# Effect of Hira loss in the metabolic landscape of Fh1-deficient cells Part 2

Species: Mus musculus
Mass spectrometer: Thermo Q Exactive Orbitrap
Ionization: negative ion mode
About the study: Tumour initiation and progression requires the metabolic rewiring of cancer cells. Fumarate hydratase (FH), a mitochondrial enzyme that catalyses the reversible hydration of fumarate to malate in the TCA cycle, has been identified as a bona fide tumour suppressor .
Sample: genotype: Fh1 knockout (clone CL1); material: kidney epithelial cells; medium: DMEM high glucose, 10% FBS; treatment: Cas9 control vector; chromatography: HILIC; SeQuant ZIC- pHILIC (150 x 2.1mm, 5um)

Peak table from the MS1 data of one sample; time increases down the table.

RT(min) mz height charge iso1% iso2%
11.23 855.277 2.6e5 - - -
11.23 349.121 2.2e5 - - -
11.23 96.973 1.9e5 - - -
11.23 132.035 1.8e5 - - -
11.23 86.025 1.6e5 - - -
11.23 610.192 1.0e5 - - -
11.23 245.056 9.8e4 - - -
11.23 137.001 9.3e4 - - -
11.26 218.036 4.9e5 - - -
11.26 707.242 4.0e5 - - -
11.26 160.061 3.2e5 - - -
11.26 133.087 2.0e5 - - -
11.26 138.980 1.9e5 - - -
11.26 272.054 1.9e5 - - -
11.26 207.103 1.7e5 - - -
11.26 315.096 1.6e5 - - -
11.26 220.033 1.5e5 - - -
11.26 793.261 1.2e5 - - -
11.26 180.067 1.0e5 - - -
11.26 306.127 1.0e5 - - -
11.26 254.698 9.2e4 - - -
11.26 209.070 9.0e4 - - -
11.26 337.094 9.0e4 - - -
11.26 167.035 8.4e4 - - -
11.28 382.551 7.5e5 2 30 -
11.28 291.084 6.1e5 1 10 -
11.28 449.108 1.9e5 - - -
11.28 890.310 1.5e5 1 40 -
11.28 681.229 1.2e5 - - -
11.28 182.050 1.0e5 - - -
11.30 74.025 4.9e5 - - -
11.30 115.004 4.9e5 - - -
11.30 329.031 2.8e5 - - -
11.30 164.072 1.5e5 - - -
11.30 96.966 1.2e5 - - -
11.30 219.164 9.8e4 - - -
11.30 187.061 9.5e4 - - -
11.32 524.175 6.8e5 1 25 -
11.32 143.035 3.9e5 - - -
11.32 423.031 2.9e5 1 18 -
